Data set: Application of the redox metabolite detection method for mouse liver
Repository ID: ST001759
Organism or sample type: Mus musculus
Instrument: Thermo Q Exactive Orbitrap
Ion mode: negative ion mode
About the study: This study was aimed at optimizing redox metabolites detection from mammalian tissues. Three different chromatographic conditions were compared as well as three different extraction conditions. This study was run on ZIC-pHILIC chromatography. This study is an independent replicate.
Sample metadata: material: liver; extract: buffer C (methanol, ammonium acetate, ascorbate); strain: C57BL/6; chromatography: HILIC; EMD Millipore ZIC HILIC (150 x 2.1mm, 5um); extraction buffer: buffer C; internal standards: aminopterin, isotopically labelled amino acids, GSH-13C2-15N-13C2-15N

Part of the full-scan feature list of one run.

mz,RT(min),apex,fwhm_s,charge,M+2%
558.066,9.85,4.0e6,12,-,-
182.059,9.86,1.0e6,13,1,-
339.076,9.86,8.0e5,11,1,4
244.059,9.86,7.0e5,12,1,-
354.073,9.86,3.6e5,8,-,-
224.023,9.86,2.4e5,14,-,-
96.970,9.88,1.2e6,13,-,-
134.047,9.88,4.8e5,24,1,-
78.959,9.91,8.6e5,10,-,-
143.108,9.91,7.8e5,32,-,-
192.988,9.91,5.6e5,17,-,-
300.049,9.91,3.5e5,15,1,-
365.002,9.93,4.5e5,12,-,-
171.006,9.93,4.3e7,13,1,1
343.020,9.93,9.8e6,10,1,3
117.019,9.93,4.3e6,6,-,-
363.034,9.93,3.6e6,16,-,-
91.022,9.93,8.4e5,4,-,-
87.009,9.93,6.7e5,31,-,-
537.016,9.93,2.9e5,10,-,-
402.987,9.93,2.2e5,11,-,-
175.025,9.96,8.3e6,7,1,1
347.039,9.96,1.4e6,3,1,-
195.051,9.96,9.6e5,7,-,-
367.052,9.96,7.1e5,3,1,-
135.971,9.96,6.5e5,10,-,-
375.038,9.96,3.2e5,3,1,-
286.060,9.96,2.9e5,3,-,-
395.064,9.96,2.6e5,3,1,-
385.063,9.96,2.5e5,3,-,-
229.012,9.98,2.8e6,13,1,2
381.044,9.98,1.2e6,14,-,-
401.026,9.98,7.5e5,10,1,5
364.037,9.98,3.7e5,16,-,-
426.023,10.00,3.5e6,14,1,-
495.042,10.02,1.1e6,10,1,5
117.019,10.06,9.3e6,13,1,1
391.033,10.06,1.0e6,22,1,-
390.037,10.06,2.6e5,21,-,-
211.001,10.06,2.2e5,19,-,-
409.044,10.09,1.8e6,19,1,4
89.024,10.09,9.2e5,12,-,-
427.054,10.09,8.5e5,18,1,4
99.009,10.09,6.3e5,20,-,-
73.029,10.09,4.5e5,15,-,-
408.047,10.09,4.4e5,19,-,-
647.067,10.09,2.3e5,10,1,-
323.029,10.11,7.2e6,13,1,2
147.030,10.13,5.6e6,25,1,1
606.075,10.13,4.8e6,14,1,5
302.534,10.13,1.6e6,14,2,-
91.022,10.13,8.2e5,11,-,-
515.056,10.13,6.6e5,12,1,5
203.067,10.13,3.1e5,15,1,-
533.066,10.13,2.8e5,11,1,6
280.023,10.13,2.5e5,14,-,-
419.069,10.13,2.3e5,16,1,-
345.011,10.13,2.1e5,12,1,-
428.027,10.17,3.0e5,15,1,-
487.100,10.19,5.5e5,12,1,4
383.047,10.19,4.9e5,21,1,4
191.020,10.20,6.8e6,34,1,-
129.019,10.20,4.1e6,26,1,-
87.009,10.20,1.6e6,18,-,-
209.030,10.20,1.4e6,29,-,-
111.009,10.20,7.3e5,26,1,-
361.018,10.20,6.9e5,11,1,2
401.058,10.20,6.3e5,19,1,5
85.030,10.20,3.8e5,13,-,-
168.991,10.20,3.6e5,15,-,-
379.029,10.20,2.2e5,11,1,6
163.025,10.28,2.4e5,26,-,-
152.981,10.31,2.2e5,22,-,-
385.063,10.33,2.4e5,19,-,-
367.053,10.35,8.9e5,13,-,-
101.024,10.39,4.3e5,15,1,-
369.022,10.39,3.2e5,11,1,-
173.016,10.39,3.1e5,15,2,-
347.040,10.41,3.6e6,13,1,2
175.025,10.42,6.0e6,11,1,1
143.108,10.42,6.7e5,68,-,-
195.051,10.42,5.0e5,11,1,-
115.004,10.46,6.7e5,9,-,-
275.125,10.46,4.8e5,12,1,-
193.035,10.50,1.5e6,22,1,-
105.019,10.50,4.1e5,13,-,-
134.018,10.50,3.5e5,9,-,-
121.030,10.50,3.4e5,9,-,-
96.970,10.53,3.9e6,7,-,-
140.012,10.57,9.3e5,13,-,-
322.045,10.57,3.9e5,14,1,-
216.929,10.60,4.6e5,20,-,-
254.913,10.60,2.4e5,14,-,-
292.924,10.62,2.2e5,10,-,-
133.014,10.64,1.2e7,15,-,-
96.970,10.64,7.8e6,13,-,-
259.022,10.64,3.4e6,18,1,2
194.947,10.64,1.8e6,13,-,-
176.936,10.64,1.4e6,13,-,-
115.004,10.64,1.4e6,15,-,-
